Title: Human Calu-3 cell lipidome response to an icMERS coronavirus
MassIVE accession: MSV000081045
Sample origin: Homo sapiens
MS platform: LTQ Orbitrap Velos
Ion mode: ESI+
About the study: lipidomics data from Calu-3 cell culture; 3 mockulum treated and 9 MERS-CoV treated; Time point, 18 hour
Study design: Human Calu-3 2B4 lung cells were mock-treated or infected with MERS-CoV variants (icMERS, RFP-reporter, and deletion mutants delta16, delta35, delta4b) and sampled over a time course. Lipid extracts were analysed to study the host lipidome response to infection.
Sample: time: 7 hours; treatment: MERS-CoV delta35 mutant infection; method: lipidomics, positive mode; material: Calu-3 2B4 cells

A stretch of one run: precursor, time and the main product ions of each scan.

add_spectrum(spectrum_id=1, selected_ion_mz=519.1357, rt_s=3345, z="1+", mz_values=[147.0653,149.0446,167.0543,221.0842,223.0630,239.0939,281.0507,299.0610,326.9653,341.0165,344.9754,359.0275,415.0351], intensity_values=[0.21,0.52,0.05,0.15,0.06,0.04,1.00,0.56,0.21,0.14,0.20,0.08,0.20])

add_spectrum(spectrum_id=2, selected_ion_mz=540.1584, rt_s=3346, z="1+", mz_values=[147.0654,149.0447,149.0620,150.0434,151.0414,223.0798,281.0508,282.0513,283.0479,284.0484,285.0450,299.0612,300.0618,301.0586,302.0588,303.0558,328.9627,330.9603,345.0129,346.9728,348.9698,419.0321], intensity_values=[0.25,0.59,0.16,0.15,0.43,0.12,0.29,0.28,1.00,0.37,0.41,0.17,0.17,0.58,0.18,0.25,0.17,0.14,0.12,0.20,0.16,0.26])

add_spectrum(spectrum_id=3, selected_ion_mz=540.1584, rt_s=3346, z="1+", mz_values=[281.0642,283.0832,284.0973,285.0872,506.4818,507.2184,521.9755,523.1817], intensity_values=[0.03,0.12,0.05,0.06,0.05,0.40,0.05,1.00])

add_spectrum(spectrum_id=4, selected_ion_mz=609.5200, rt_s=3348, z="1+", mz_values=[135.0311,149.0350,173.1072,189.1371,199.0942,201.1352,203.1048,213.1585,227.1986,261.2727,269.3044,277.3347,279.2845,285.2439,287.3223,293.2846,305.2908,311.2936,517.6870,535.6615,573.5540,591.6135], intensity_values=[0.04,0.04,0.04,0.04,0.05,0.06,0.06,0.04,0.04,0.06,0.08,0.08,1.00,0.08,0.07,0.04,0.26,0.09,0.06,0.06,0.05,0.41])

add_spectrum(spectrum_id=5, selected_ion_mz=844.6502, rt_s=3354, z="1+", mz_values=[183.9745,659.7280,661.6599,703.5562,784.6512,785.6191,786.6710,826.7960], intensity_values=[0.11,0.14,0.04,0.03,0.12,0.61,1.00,0.04])

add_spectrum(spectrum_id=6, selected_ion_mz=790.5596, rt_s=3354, mz_values=[184.0730,185.0767,186.0775,187.0809,731.4985], intensity_values=[1.00,0.39,0.37,0.08,0.12])

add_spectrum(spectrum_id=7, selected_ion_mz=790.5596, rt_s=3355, mz_values=[184.0201,184.9975,185.9846,187.0099,605.6050,649.6541,731.5626], intensity_values=[0.65,0.23,0.22,0.05,1.00,0.05,0.53])

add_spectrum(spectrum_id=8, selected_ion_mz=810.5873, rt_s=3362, mz_values=[146.9818,184.0731,604.5383,605.5408,625.5162,626.5192,627.5233,750.5122,751.5161,810.5912], intensity_values=[0.38,1.00,0.16,0.05,0.06,0.40,0.14,0.21,0.08,0.06])

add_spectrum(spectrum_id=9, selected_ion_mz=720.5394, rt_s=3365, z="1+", mz_values=[184.0730,185.0766,578.5206,579.5244], intensity_values=[1.00,0.14,0.05,0.30])

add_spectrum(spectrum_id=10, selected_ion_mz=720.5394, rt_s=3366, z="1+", mz_values=[183.9819,184.9629,577.5928,578.6249,579.5999], intensity_values=[0.31,0.05,0.10,0.23,1.00])

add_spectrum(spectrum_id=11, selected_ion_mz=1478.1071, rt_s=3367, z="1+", mz_values=[692.5693,693.6525,707.6536,717.7697,718.6088,719.6978,732.6968,733.6445,734.6874,745.6755,746.5366,747.6523,760.6292,761.7191,774.7261,775.7875,786.6791,787.7338,943.8218,944.7302,970.7563,1420.2024], intensity_values=[0.55,0.29,0.09,0.06,0.88,1.00,0.09,0.17,0.08,0.15,0.07,0.08,0.56,0.66,0.15,0.08,0.28,0.22,0.08,0.14,0.07,0.10])

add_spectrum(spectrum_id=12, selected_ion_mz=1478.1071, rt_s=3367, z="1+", mz_values=[690.5918,691.6821,692.6918,706.6536,718.6232,730.7329,732.6139,733.7166,734.6768,744.8031,746.7872,748.7831,760.6537,761.7177,762.7690,774.6281,786.7571,787.7865,800.6305,943.7941,969.7325,1419.0499], intensity_values=[0.04,0.04,0.37,0.04,1.00,0.03,0.19,0.05,0.04,0.13,0.05,0.09,0.77,0.03,0.04,0.16,0.26,0.06,0.06,0.12,0.05,0.08])
